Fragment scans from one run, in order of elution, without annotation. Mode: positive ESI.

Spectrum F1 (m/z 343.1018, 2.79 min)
# mz | I
181.0484 | 1000
294.9407 | 279
305.0916 | 279
265.1457 | 248
310.0509 | 243
241.0964 | 230
341.2036 | 230
221.0952 | 221
149.0877 | 212
216.0875 | 212
325.1011 | 207
127.0315 | 203
183.0518 | 203
211.0736 | 203
275.1674 | 203
300.6896 | 194
88.0370 | 189
115.0073 | 189
182.0459 | 189
213.9602 | 185
227.1278 | 185
325.1961 | 185
191.1083 | 180
223.0732 | 180
123.0549 | 176
196.0394 | 171
223.0524 | 171
256.0959 | 171

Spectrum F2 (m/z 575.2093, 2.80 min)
# mz | I
575.2121 | 1000
425.0891 | 397
227.1398 | 390
447.0540 | 390
190.0149 | 375
321.1187 | 375
549.0578 | 375
255.0874 | 368
425.7417 | 338
98.0601 | 331
307.1528 | 323
355.0129 | 323
157.1269 | 316
190.0615 | 316
500.6888 | 316
164.0516 | 309
221.1004 | 309
443.5182 | 309
335.2178 | 302
417.1503 | 302
202.1183 | 294
274.9991 | 294
545.7195 | 294
451.0983 | 287
323.1374 | 279
200.0582 | 272
213.1227 | 265
277.0986 | 265

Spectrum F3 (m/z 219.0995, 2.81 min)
# mz | I
219.1008 | 1000
160.0807 | 377
144.0573 | 362
157.0647 | 333
173.0603 | 319
145.0629 | 304
138.1454 | 290
144.9736 | 283
217.1054 | 283
125.0210 | 261
159.0813 | 261
174.9741 | 261
189.0902 | 261
160.0492 | 254
129.0719 | 246
175.0741 | 246
174.0644 | 159
201.0843 | 109

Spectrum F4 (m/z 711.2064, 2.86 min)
# mz | I
366.1492 | 1000
650.2665 | 968
178.1047 | 936
452.1898 | 936
397.1987 | 887
610.1311 | 855
257.0716 | 839
286.1826 | 823
706.3436 | 823
508.1442 | 807
240.0410 | 774
361.1173 | 758
192.1029 | 726
244.0690 | 726
265.0974 | 726
711.2094 | 726
331.1281 | 693
667.0435 | 677
225.0992 | 661
649.1506 | 661
387.1260 | 645
532.1151 | 645
381.1546 | 629
421.0862 | 629
438.1162 | 629
292.0771 | 613
572.1163 | 613
151.0014 | 597

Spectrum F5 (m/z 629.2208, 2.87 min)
# mz | I
629.2177 | 1000
564.5065 | 386
363.1697 | 365
327.1205 | 352
181.0434 | 338
576.2264 | 338
205.0458 | 324
311.1418 | 310
335.1633 | 310
373.0930 | 310
519.1666 | 303
143.1153 | 297
263.0921 | 290
463.1048 | 290
299.1286 | 276
230.0525 | 269
236.0280 | 269
283.1472 | 269
305.1751 | 262
586.1138 | 262
137.0564 | 255
285.1129 | 255
476.0198 | 255
279.0168 | 248
371.1276 | 248
433.1649 | 248
591.2947 | 248
291.1221 | 241

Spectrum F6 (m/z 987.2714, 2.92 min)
# mz | I
505.1315 | 1000
506.1395 | 181
935.7123 | 135
507.1346 | 129
344.1157 | 117
958.1370 | 107
899.8668 | 105
505.2102 | 99
944.0583 | 99
230.1039 | 96
365.0952 | 94
459.1395 | 92
162.0238 | 90
321.0948 | 88
343.0939 | 86
181.0450 | 84
366.0655 | 84
697.2551 | 84
135.0428 | 82
275.0904 | 80
453.1552 | 80
90.1051 | 78
207.0656 | 78
474.0986 | 78
790.0067 | 76
398.1035 | 74
491.1525 | 74
951.3362 | 74

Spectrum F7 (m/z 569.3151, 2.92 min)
# mz | I
569.3117 | 1000
361.1622 | 345
198.0369 | 146
343.1093 | 138
182.9497 | 136
255.0654 | 133
307.1422 | 123
199.0520 | 120
349.1546 | 120
360.9888 | 120
209.9622 | 117
388.1439 | 117
548.2054 | 117
151.0724 | 115
193.0114 | 115
249.1065 | 115
161.1336 | 112
209.1498 | 112
413.1528 | 112
159.0437 | 110
181.0462 | 110
181.0864 | 107
203.1014 | 107
229.0215 | 107
235.1057 | 107
267.1491 | 107
169.0754 | 104
217.0777 | 104

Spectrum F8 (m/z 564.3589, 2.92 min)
# mz | I
564.3586 | 1000
547.3229 | 647
371.0627 | 541
309.1934 | 500
315.9201 | 492
548.3365 | 467
521.1202 | 426
525.9954 | 394
173.0106 | 385
309.1514 | 385
505.1374 | 385
265.1363 | 377
323.1091 | 377
307.1539 | 369
477.1149 | 353
222.1412 | 344
472.1075 | 344
339.1171 | 336
291.1121 | 328
137.0529 | 312
426.1200 | 312
534.1921 | 312
208.9024 | 303
239.7359 | 303
240.1119 | 303
125.0188 | 295
269.1603 | 287
347.0938 | 287

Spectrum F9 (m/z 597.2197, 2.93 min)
# mz | I
435.1696 | 1000
249.1106 | 777
263.1003 | 398
233.0763 | 384
234.0816 | 346
129.0708 | 299
595.1484 | 289
267.1208 | 284
138.0613 | 280
300.0036 | 265
421.1807 | 261
594.1730 | 261
351.1692 | 242
159.0839 | 232
205.0431 | 232
143.0940 | 228
204.0753 | 228
189.0484 | 218
353.1298 | 218
355.1783 | 218
135.0844 | 213
266.9247 | 213
269.0749 | 213
411.1166 | 213
579.1827 | 213
253.1399 | 204
405.1545 | 199
168.0703 | 194

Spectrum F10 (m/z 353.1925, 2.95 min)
# mz | I
353.1908 | 1000
281.0884 | 452
351.1412 | 434
351.1797 | 398
237.0811 | 385
327.0992 | 380
133.0980 | 349
324.8858 | 337
183.0520 | 319
255.0813 | 319
313.9989 | 319
243.0132 | 313
308.1689 | 277
351.2138 | 265
209.1239 | 259
247.9802 | 259
303.0584 | 253
205.0089 | 247
234.1059 | 235
135.0335 | 211
187.8787 | 211
291.1155 | 211
244.2743 | 205
293.1291 | 199
301.1526 | 199
335.1599 | 193
295.1120 | 187
334.1115 | 187

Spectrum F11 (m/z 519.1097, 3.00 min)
# mz | I
517.0876 | 1000
264.1294 | 800
209.1526 | 760
225.9120 | 733
504.2980 | 733
239.0830 | 720
83.0929 | 680
181.0435 | 680
207.0655 | 666
338.1173 | 653
107.0465 | 640
453.1720 | 640
516.1965 | 640
216.1345 | 587
241.0842 | 573
483.2896 | 547
493.1389 | 533
498.1986 | 533
272.0995 | 520
517.2008 | 520
128.9815 | 507
137.0575 | 507
167.0643 | 493
135.0797 | 480
193.1496 | 480
184.8738 | 453
502.0972 | 453
344.1045 | 427

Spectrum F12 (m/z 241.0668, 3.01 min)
# mz | I
241.0665 | 1000
181.0482 | 300
239.0893 | 169
207.1315 | 134
205.0836 | 132
174.1354 | 116
193.9915 | 114
127.1102 | 110
124.8320 | 107
137.0949 | 101
204.1408 | 97
200.9912 | 96
223.1389 | 92
239.1256 | 86
159.0638 | 85
91.9277 | 83
225.1620 | 81
175.1005 | 75
223.0710 | 75
110.0989 | 74
132.0851 | 74
149.1000 | 74
119.0787 | 70
157.0124 | 68
165.0883 | 66
82.0766 | 64
168.9952 | 64
159.9662 | 62

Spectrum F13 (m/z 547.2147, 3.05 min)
# mz | I
285.1299 | 1000
547.2144 | 263
545.2742 | 245
286.1361 | 238
307.1550 | 136
266.9898 | 114
520.1196 | 111
128.9522 | 105
228.0588 | 105
527.5162 | 105
526.5066 | 103
228.0047 | 102
267.1450 | 94
419.1855 | 93
452.9773 | 93
211.0507 | 91
303.1138 | 89
278.1898 | 87
206.7593 | 82
369.0758 | 82
456.1680 | 82
84.0518 | 80
245.0680 | 80
283.1273 | 80
212.0870 | 78
440.0345 | 78
460.1293 | 73
492.1983 | 73

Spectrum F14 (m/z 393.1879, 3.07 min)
# mz | I
393.1901 | 1000
149.0240 | 909
181.0595 | 353
359.1270 | 353
377.3217 | 346
377.1942 | 320
284.0655 | 314
391.2166 | 288
140.0724 | 281
260.1983 | 274
147.0488 | 268
353.2791 | 248
329.1717 | 242
386.9732 | 242
226.0765 | 229
311.2015 | 229
311.6616 | 229
264.1283 | 222
278.1001 | 209
341.1392 | 209
327.1241 | 203
347.1048 | 203
266.7718 | 190
354.0876 | 190
375.1909 | 190
377.2212 | 190
156.8801 | 177
333.1735 | 163

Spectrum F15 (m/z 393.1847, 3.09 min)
# mz | I
393.1865 | 1000
223.0795 | 394
163.0313 | 337
218.9141 | 320
301.1284 | 309
183.0708 | 280
357.1087 | 280
331.1064 | 274
269.0619 | 269
391.1664 | 269
359.2630 | 251
236.0802 | 246
318.1099 | 229
321.1732 | 229
327.1172 | 229
124.9876 | 217
137.0553 | 217
355.6548 | 217
267.1557 | 206
310.1494 | 206
224.1538 | 189
244.1282 | 189
281.1718 | 189
325.1047 | 189
335.1417 | 189
147.0730 | 183
312.2136 | 183
353.0587 | 183

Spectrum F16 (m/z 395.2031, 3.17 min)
# mz | I
395.2067 | 1000
393.2285 | 164
97.8908 | 138
150.1736 | 131
306.7419 | 119
107.0796 | 110
392.2213 | 107
338.0591 | 105
167.0657 | 103
235.1211 | 103
275.8681 | 103
337.1157 | 103
204.0357 | 100
393.2167 | 100
213.1608 | 98
252.1278 | 98
375.2492 | 96
303.1902 | 93
358.7843 | 93
393.1886 | 93
227.0562 | 91
349.0730 | 91
253.1115 | 86
305.1790 | 86
252.0331 | 84
333.2029 | 84
144.0550 | 82
286.3276 | 82

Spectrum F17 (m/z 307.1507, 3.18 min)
# mz | I
307.1514 | 1000
291.1021 | 99
219.0526 | 88
213.0271 | 86
154.1825 | 83
249.0092 | 83
89.1217 | 80
289.1700 | 78
145.0456 | 77
305.1397 | 77
276.0731 | 74
173.0107 | 72
254.0813 | 71
188.0179 | 69
128.8393 | 67
207.1144 | 63
234.0787 | 63
295.0198 | 63
156.9675 | 61
183.1167 | 61
254.9925 | 61
292.1080 | 61
235.0814 | 60
205.2057 | 55
236.0558 | 49
259.0859 | 45
216.1434 | 44
262.0412 | 44

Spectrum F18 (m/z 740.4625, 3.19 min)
# mz | I
740.4544 | 1000
232.9322 | 533
365.2323 | 483
151.0333 | 475
411.1814 | 467
485.3046 | 458
397.1553 | 442
375.1143 | 433
586.0568 | 417
629.2281 | 417
723.4407 | 417
438.1749 | 408
456.1300 | 392
391.1752 | 383
737.3421 | 375
737.6609 | 375
313.1779 | 358
735.2361 | 358
527.1235 | 350
531.0648 | 342
388.1685 | 333
593.1890 | 333
442.2458 | 325
636.1508 | 317
305.1408 | 308
319.1544 | 308
488.1276 | 308
577.6850 | 308

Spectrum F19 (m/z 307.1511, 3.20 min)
# mz | I
307.1517 | 1000
291.1971 | 75
305.1351 | 62
206.0446 | 58
268.0901 | 58
265.1331 | 55
289.1441 | 52
115.0715 | 50
145.0767 | 50
144.0765 | 48
162.0266 | 47
274.0696 | 47
112.9847 | 47
163.1101 | 47
290.1419 | 47
146.0756 | 44
277.0328 | 44
221.0333 | 43
262.9988 | 43
234.0756 | 42
175.0742 | 41
147.8585 | 40
163.1965 | 40
169.1195 | 40
225.9780 | 40
189.0262 | 39
205.1201 | 39
210.9756 | 39

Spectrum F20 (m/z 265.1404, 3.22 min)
# mz | I
265.1390 | 1000
263.1241 | 146
249.1508 | 120
230.1460 | 110
191.1056 | 78
225.0513 | 78
219.0229 | 76
189.1272 | 74
171.0789 | 73
242.8610 | 72
131.0851 | 69
231.1858 | 66
205.0629 | 63
159.0762 | 62
173.0628 | 62
208.2613 | 62
210.2015 | 61
210.1149 | 57
226.0166 | 57
229.1470 | 57
99.0408 | 55
209.1101 | 55
109.0842 | 52
235.9057 | 51
115.0479 | 50
156.9798 | 48
198.9620 | 47
228.0857 | 46

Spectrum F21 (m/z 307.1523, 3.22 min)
# mz | I
307.1484 | 1000
131.0783 | 156
177.0068 | 143
105.0667 | 140
245.0523 | 140
245.1458 | 138
305.1322 | 135
178.1790 | 133
249.1083 | 128
229.1298 | 125
235.1178 | 125
156.0860 | 122
250.1093 | 122
299.0701 | 122
187.0040 | 117
291.1024 | 107
227.1339 | 94
305.1682 | 94
223.1536 | 92
151.0380 | 89
249.1503 | 87
259.0920 | 79
273.2233 | 77
134.9964 | 71
305.2169 | 69
158.1839 | 66
87.9680 | 64
182.0650 | 20

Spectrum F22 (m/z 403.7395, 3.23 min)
# mz | I
395.2248 | 1000
395.7266 | 373
221.1367 | 307
245.0804 | 228
259.1561 | 218
358.1132 | 218
276.1412 | 191
385.3151 | 191
155.1030 | 182
397.9008 | 182
233.0504 | 178
401.7367 | 175
133.0852 | 168
396.1996 | 165
204.0354 | 162
210.1133 | 162
369.0946 | 162
211.0997 | 158
387.1454 | 158
177.1180 | 152
214.0476 | 152
299.1079 | 152
193.0860 | 145
316.1499 | 145
381.6908 | 145
393.2451 | 145
351.2510 | 142
373.1661 | 142

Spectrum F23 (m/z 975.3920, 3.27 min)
# mz | I
499.1908 | 1000
497.1770 | 461
500.1976 | 425
919.1612 | 285
501.2102 | 253
362.0140 | 249
859.9351 | 235
181.0515 | 226
447.0754 | 222
381.1157 | 217
401.0829 | 217
250.0338 | 213
397.0439 | 208
203.0985 | 195
393.0057 | 195
233.0079 | 190
319.1364 | 190
317.1557 | 181
929.2158 | 181
390.9923 | 177
665.2303 | 177
500.2617 | 172
503.1183 | 172
560.1652 | 172
226.0855 | 163
282.0834 | 163
366.0273 | 163
409.2223 | 163

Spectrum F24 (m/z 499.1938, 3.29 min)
# mz | I
499.1973 | 1000
151.0347 | 390
467.2426 | 305
137.0529 | 288
106.0441 | 282
497.0488 | 282
177.0810 | 277
288.0540 | 277
85.0674 | 271
185.0850 | 266
256.0707 | 266
417.2685 | 266
363.1964 | 260
497.1794 | 260
168.0934 | 249
207.0827 | 249
449.1649 | 249
197.1137 | 243
231.1089 | 243
323.1233 | 243
497.2137 | 243
237.1484 | 237
365.0799 | 237
497.2540 | 237
331.9179 | 232
461.3209 | 232
352.1281 | 226
198.0620 | 220

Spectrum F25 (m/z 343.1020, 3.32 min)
# mz | I
181.0457 | 1000
325.1031 | 842
137.0596 | 759
145.0983 | 466
131.0483 | 444
199.0566 | 428
133.0567 | 384
171.8452 | 368
291.1938 | 361
162.0571 | 353
194.0830 | 353
295.1333 | 323
341.1873 | 316
122.0307 | 308
281.1819 | 308
322.9698 | 308
139.1039 | 301
153.0602 | 301
199.0774 | 293
138.0543 | 286
270.1762 | 286
296.7622 | 286
327.1590 | 286
296.1317 | 278
296.1831 | 271
147.0369 | 263
184.0334 | 263
234.0817 | 263

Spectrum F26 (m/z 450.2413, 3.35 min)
# mz | I
450.2426 | 1000
267.1037 | 315
439.2502 | 252
419.1082 | 248
365.0459 | 235
447.1682 | 235
240.0913 | 219
271.1453 | 219
307.1846 | 219
345.1317 | 219
219.0260 | 214
433.2192 | 206
336.1590 | 189
432.2547 | 189
440.7571 | 185
447.3029 | 185
404.1178 | 181
439.7383 | 181
447.7451 | 181
448.2251 | 181
342.1841 | 177
167.0657 | 172
285.1146 | 172
315.0931 | 172
391.8430 | 172
287.0486 | 168
235.0600 | 164
258.0938 | 164

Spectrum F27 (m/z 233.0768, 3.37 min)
# mz | I
233.0775 | 1000
219.0466 | 191
231.0982 | 178
183.0466 | 168
179.1154 | 151
161.9633 | 141
192.0671 | 128
202.0534 | 124
158.9584 | 117
187.1402 | 111
211.1230 | 107
209.8786 | 101
220.1259 | 60
170.1172 | 37

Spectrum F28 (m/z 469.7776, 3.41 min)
# mz | I
467.2629 | 1000
467.2104 | 412
333.1483 | 281
467.3045 | 281
381.0639 | 271
389.1532 | 271
285.0292 | 266
144.8204 | 241
283.1475 | 231
125.0856 | 226
266.1451 | 226
321.2375 | 226
450.6637 | 226
468.2270 | 226
469.7741 | 226
411.1391 | 221
240.1490 | 216
459.2852 | 216
461.7670 | 216
323.1772 | 211
458.7730 | 211
411.0482 | 206
413.2419 | 201
168.0755 | 196
252.0772 | 196
274.9301 | 196
437.1923 | 191
165.0244 | 176

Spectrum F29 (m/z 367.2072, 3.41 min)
# mz | I
367.2068 | 1000
251.1228 | 311
365.1908 | 289
309.1692 | 195
365.2206 | 156
189.0426 | 120
291.1543 | 102
134.0663 | 100
365.2441 | 100
345.1281 | 98
328.8832 | 96
135.1168 | 94
174.0750 | 94
279.9453 | 94
307.1602 | 94
313.1814 | 94
255.1100 | 91
293.1329 | 91
308.1656 | 91
253.1305 | 89
140.8816 | 87
167.0631 | 85
365.1258 | 85
315.1885 | 83
349.1101 | 83
205.1229 | 81
249.1411 | 81
133.0819 | 77

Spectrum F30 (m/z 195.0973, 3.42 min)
# mz | I
195.0946 | 1000
179.1075 | 546
184.9173 | 444
135.0174 | 417
175.1480 | 398
136.0716 | 380
143.0298 | 380
109.9549 | 361
193.1554 | 296
165.0807 | 102

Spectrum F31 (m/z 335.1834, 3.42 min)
# mz | I
335.1833 | 1000
332.8688 | 354
167.1095 | 302
195.0713 | 267
109.1052 | 261
264.1555 | 256
105.0260 | 241
251.1177 | 236
140.1432 | 231
245.1648 | 231
297.1429 | 231
121.0982 | 226
143.8640 | 226
305.1339 | 226
123.0375 | 220
298.1935 | 220
161.0883 | 215
202.0931 | 215
266.0251 | 215
333.2538 | 215
317.2234 | 210
319.2042 | 210
133.0754 | 195
264.1232 | 195
317.1713 | 195
333.1710 | 195
183.1383 | 190
239.0925 | 190

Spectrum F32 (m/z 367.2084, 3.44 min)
# mz | I
367.2119 | 1000
309.1677 | 256
349.2032 | 208
129.8601 | 165
265.1389 | 160
127.0722 | 144
297.0880 | 127
233.0872 | 124
131.0807 | 122
135.0105 | 122
320.0830 | 122
279.1535 | 117
162.8155 | 115
193.1333 | 115
239.0925 | 112
251.1272 | 108
308.1604 | 108
119.0440 | 105
217.0807 | 105
234.1238 | 105
251.1630 | 103
162.0571 | 100
136.0461 | 98
236.0100 | 98
347.6838 | 96
365.1878 | 96
125.0522 | 93
207.9745 | 93

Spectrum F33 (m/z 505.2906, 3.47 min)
# mz | I
505.2919 | 1000
502.8127 | 555
133.0872 | 327
188.1079 | 249
341.1357 | 249
125.9774 | 245
298.1693 | 240
232.1225 | 227
221.1381 | 223
494.7988 | 218
279.1566 | 210
465.2274 | 210
323.1806 | 205
414.7399 | 205
433.7080 | 201
441.1832 | 201
281.0383 | 197
312.1081 | 197
407.2321 | 197
411.1368 | 197
445.3437 | 197
193.1165 | 192
374.2473 | 192
163.0719 | 188
193.0833 | 188
320.1718 | 188
333.1446 | 188
345.1169 | 188

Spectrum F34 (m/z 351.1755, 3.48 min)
# mz | I
351.1739 | 1000
235.0899 | 493
239.2123 | 363
165.0883 | 305
179.0382 | 292
243.1217 | 292
291.1189 | 286
110.9295 | 273
349.1801 | 273
287.1901 | 266
233.1083 | 260
295.9775 | 247
152.8509 | 240
201.1097 | 240
278.1036 | 240
333.1973 | 240
335.1417 | 240
142.0793 | 234
349.1865 | 234
181.2203 | 227
249.1065 | 227
291.2174 | 227
293.1335 | 227
125.0566 | 221
230.0617 | 221
250.1094 | 221
277.1122 | 221
349.1049 | 214

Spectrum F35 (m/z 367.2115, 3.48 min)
# mz | I
367.2103 | 1000
309.1673 | 369
251.1218 | 335
365.1921 | 301
169.1970 | 134
365.1388 | 112
293.1355 | 107
307.0869 | 105
169.0418 | 102
248.1212 | 102
283.2847 | 102
359.9120 | 102
133.1071 | 100
307.7708 | 98
202.7811 | 96
251.0608 | 96
278.2197 | 96
307.1905 | 96
329.2080 | 96
127.0698 | 93
290.1418 | 93
306.1391 | 93
365.0952 | 91
349.1960 | 89
207.0914 | 82
238.0779 | 82
253.1684 | 82
335.1927 | 82

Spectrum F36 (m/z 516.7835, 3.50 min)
# mz | I
265.1602 | 1000
109.1030 | 557
325.1549 | 509
309.6957 | 500
387.1144 | 500
177.1161 | 481
373.2125 | 481
250.1378 | 462
513.8009 | 462
510.1156 | 453
329.1503 | 443
481.2708 | 443
287.6828 | 434
161.0579 | 415
221.1389 | 415
349.1918 | 415
459.1652 | 415
187.0640 | 406
483.2724 | 406
514.3030 | 406
115.8756 | 387
193.1193 | 387
469.7626 | 387
515.2433 | 387
349.1584 | 377
211.1665 | 368
222.1412 | 358
282.1671 | 358

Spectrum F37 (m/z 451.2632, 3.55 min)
# mz | I
451.2582 | 1000
137.0576 | 323
207.0685 | 302
137.0250 | 272
158.0840 | 267
208.0691 | 267
449.2552 | 256
294.1726 | 251
394.1349 | 251
433.2357 | 251
417.6509 | 246
373.1625 | 241
316.8157 | 236
449.1693 | 236
381.1508 | 231
177.1129 | 210
306.1844 | 205
255.2276 | 200
449.2116 | 200
309.1479 | 195
399.2718 | 195
448.1913 | 195
249.1348 | 190
338.1540 | 190
427.4274 | 190
433.1819 | 190
449.1398 | 190
272.1062 | 179

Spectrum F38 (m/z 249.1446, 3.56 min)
# mz | I
249.1456 | 1000
191.0371 | 195
171.0661 | 192
143.0084 | 175
177.0121 | 156
187.1049 | 156
227.8426 | 149
190.0646 | 146
198.0706 | 146
247.1251 | 143
166.0974 | 140
141.0872 | 130
129.0630 | 127
210.0229 | 117
137.0840 | 114
122.8411 | 110
232.0783 | 110
222.9577 | 84
184.0766 | 71
190.0838 | 45

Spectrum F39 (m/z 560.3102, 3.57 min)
# mz | I
560.3120 | 1000
495.6571 | 438
558.3452 | 438
527.6537 | 410
249.1474 | 396
546.8693 | 396
556.6294 | 382
519.1899 | 368
549.8050 | 368
267.0647 | 361
355.1372 | 361
361.1894 | 347
485.2607 | 333
279.0803 | 326
313.1040 | 326
550.3135 | 326
447.9009 | 312
297.1669 | 306
308.1761 | 306
518.1702 | 306
133.0865 | 299
199.1195 | 292
257.1995 | 292
261.1721 | 292
351.1134 | 292
421.1968 | 285
558.2193 | 285
331.2044 | 278

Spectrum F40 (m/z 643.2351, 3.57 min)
# mz | I
151.0354 | 1000
249.9994 | 596
139.1203 | 586
619.8437 | 567
132.0646 | 529
327.2217 | 490
435.7123 | 490
110.0676 | 481
164.0850 | 481
483.1676 | 461
169.0444 | 452
308.0259 | 452
443.2508 | 442
181.0500 | 433
331.1573 | 433
341.1910 | 433
131.0420 | 423
175.0900 | 423
375.1027 | 423
179.0729 | 414
285.1771 | 404
337.1522 | 404
363.1474 | 404
367.1135 | 404
416.1355 | 404
194.0885 | 385
211.0566 | 385
283.1542 | 385

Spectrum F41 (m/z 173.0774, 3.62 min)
# mz | I
155.1041 | 1000
173.0780 | 655
151.0014 | 535
114.0511 | 517
113.0883 | 422
109.0994 | 388
134.8947 | 388
95.0933 | 362
131.9958 | 362
156.0661 | 362
110.0968 | 345
115.8605 | 328
156.0288 | 319
130.0110 | 302
151.0478 | 276
113.9576 | 267
155.0385 | 181
154.9890 | 164

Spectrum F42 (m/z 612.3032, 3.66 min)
# mz | I
283.1680 | 1000
299.1665 | 652
142.0246 | 625
281.1556 | 616
194.0939 | 482
442.1535 | 473
310.0266 | 455
469.1673 | 455
334.1913 | 447
145.0598 | 438
177.1105 | 438
609.1771 | 438
610.2289 | 438
295.1049 | 428
379.1601 | 428
309.0952 | 420
578.3159 | 420
164.0874 | 411
225.0931 | 402
308.1725 | 402
319.1683 | 402
514.1414 | 402
86.9240 | 393
167.0809 | 393
188.0805 | 393
169.0831 | 384
227.0800 | 384
329.1068 | 384

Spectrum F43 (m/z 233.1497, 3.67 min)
# mz | I
233.1502 | 1000
162.1050 | 379
145.0119 | 340
153.1315 | 340
231.1376 | 314
93.9595 | 288
167.1041 | 274
213.1053 | 255
167.0192 | 242
231.0708 | 242
189.0506 | 229
231.0950 | 203
143.9976 | 196
110.1239 | 98
133.0290 | 72

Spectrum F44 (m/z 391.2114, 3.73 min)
# mz | I
391.2068 | 1000
181.0474 | 271
288.0912 | 239
225.0857 | 215
139.0427 | 206
207.0655 | 198
370.1354 | 194
319.1435 | 190
230.0827 | 186
245.1365 | 174
373.2085 | 174
389.1786 | 170
119.9772 | 166
389.2550 | 166
105.1259 | 162
103.0509 | 158
175.0714 | 150
331.8780 | 150
355.1257 | 150
303.8105 | 146
346.2415 | 146
160.0139 | 138
219.1054 | 138
231.0769 | 138
352.9352 | 138
327.1242 | 134
155.9120 | 130
209.0720 | 130

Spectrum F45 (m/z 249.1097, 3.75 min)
# mz | I
249.1079 | 1000
227.0930 | 228
198.0957 | 197
162.9804 | 172
202.0703 | 172
169.1297 | 169
153.0897 | 162
165.1266 | 162
245.8381 | 159
175.7831 | 152
181.0301 | 152
110.0655 | 141
200.1710 | 141
207.0598 | 141
225.0812 | 141
179.1606 | 138
153.0453 | 135
177.0046 | 128
181.0488 | 128
190.9324 | 124
108.0723 | 121
188.0232 | 117
233.1538 | 117
107.9089 | 114
236.8757 | 107
191.0644 | 93
193.1663 | 93
194.0884 | 93

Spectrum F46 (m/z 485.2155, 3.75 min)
# mz | I
485.2170 | 1000
483.2512 | 437
384.1403 | 348
232.1279 | 326
160.0819 | 315
177.1075 | 315
351.2176 | 315
117.0654 | 309
107.0445 | 304
127.0765 | 293
481.7903 | 287
467.2555 | 282
454.5287 | 276
427.1105 | 271
482.9398 | 271
229.0907 | 254
181.0488 | 249
99.0044 | 243
300.0518 | 243
449.2957 | 243
105.0300 | 238
179.0381 | 227
283.1339 | 227
137.0576 | 221
228.0828 | 221
235.0721 | 221
453.2483 | 221
186.9986 | 204

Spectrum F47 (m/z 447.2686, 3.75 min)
# mz | I
287.1226 | 1000
447.2740 | 934
307.1775 | 800
371.0970 | 787
120.0971 | 747
268.1421 | 720
225.0633 | 694
100.0667 | 680
247.1034 | 667
199.1221 | 654
268.1160 | 640
389.3689 | 600
114.1000 | 587
265.1621 | 587
327.1242 | 574
250.1629 | 560
102.0613 | 547
134.9688 | 547
166.0947 | 547
245.1396 | 547
281.0816 | 547
379.1098 | 547
386.1165 | 547
177.1107 | 534
191.0314 | 534
375.2065 | 534
388.3133 | 534
445.2569 | 534

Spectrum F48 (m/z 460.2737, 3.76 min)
# mz | I
177.1075 | 1000
305.1405 | 656
265.1688 | 470
342.0146 | 424
443.2800 | 411
301.8505 | 384
133.0827 | 377
349.1718 | 371
425.3110 | 364
458.3168 | 364
169.0961 | 351
454.9489 | 351
155.0994 | 344
190.1178 | 344
107.0465 | 338
197.1196 | 338
221.0835 | 338
261.1430 | 338
275.1247 | 338
381.2711 | 338
287.1732 | 331
373.1855 | 331
348.7641 | 324
364.7150 | 324
191.1057 | 305
283.1741 | 305
431.2703 | 305
439.1123 | 305

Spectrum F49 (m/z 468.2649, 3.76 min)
# mz | I
301.8473 | 1000
188.1106 | 984
161.1310 | 923
265.1599 | 892
137.0506 | 877
365.1674 | 877
177.1101 | 831
133.0818 | 800
236.1351 | 800
251.0323 | 769
190.1221 | 754
282.0066 | 738
109.0968 | 723
150.9990 | 723
318.0779 | 708
370.0512 | 708
155.0882 | 692
168.1089 | 692
135.1144 | 677
317.1841 | 677
217.1480 | 661
365.2435 | 661
445.1546 | 661
451.2762 | 661
454.9319 | 661
151.0723 | 646
233.1332 | 646
281.1317 | 646

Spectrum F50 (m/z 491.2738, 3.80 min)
# mz | I
489.3180 | 1000
177.1069 | 843
392.1539 | 795
309.1967 | 771
339.2012 | 771
397.2422 | 771
307.1521 | 711
199.1305 | 699
102.0613 | 687
155.0955 | 675
429.2269 | 663
129.0583 | 650
156.0114 | 650
168.1141 | 650
221.1426 | 650
344.2152 | 650
177.1246 | 626
243.1464 | 614
419.6580 | 614
287.1933 | 603
489.5922 | 603
254.1443 | 590
339.1316 | 590
133.0841 | 578
488.3029 | 578
315.0645 | 566
363.7084 | 566
190.0589 | 542

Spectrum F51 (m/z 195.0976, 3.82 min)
# mz | I
195.0971 | 1000
184.1117 | 302
173.0839 | 256
139.1085 | 251
132.9763 | 237
109.0615 | 228
128.0453 | 228
149.0684 | 223
161.0578 | 214
185.1148 | 209
167.9155 | 205
193.1055 | 200
193.1829 | 191
154.9717 | 186
155.1055 | 181
152.9469 | 167
193.0804 | 167
148.1151 | 158
155.9643 | 153
133.1163 | 149
190.0124 | 144

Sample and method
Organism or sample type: Homo sapiens
Mass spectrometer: maXis
Study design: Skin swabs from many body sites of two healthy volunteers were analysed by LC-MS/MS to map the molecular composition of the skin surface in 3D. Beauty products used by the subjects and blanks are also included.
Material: skin swab
Clinical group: healthy
Extract: ethanol-water (1:1)
Method: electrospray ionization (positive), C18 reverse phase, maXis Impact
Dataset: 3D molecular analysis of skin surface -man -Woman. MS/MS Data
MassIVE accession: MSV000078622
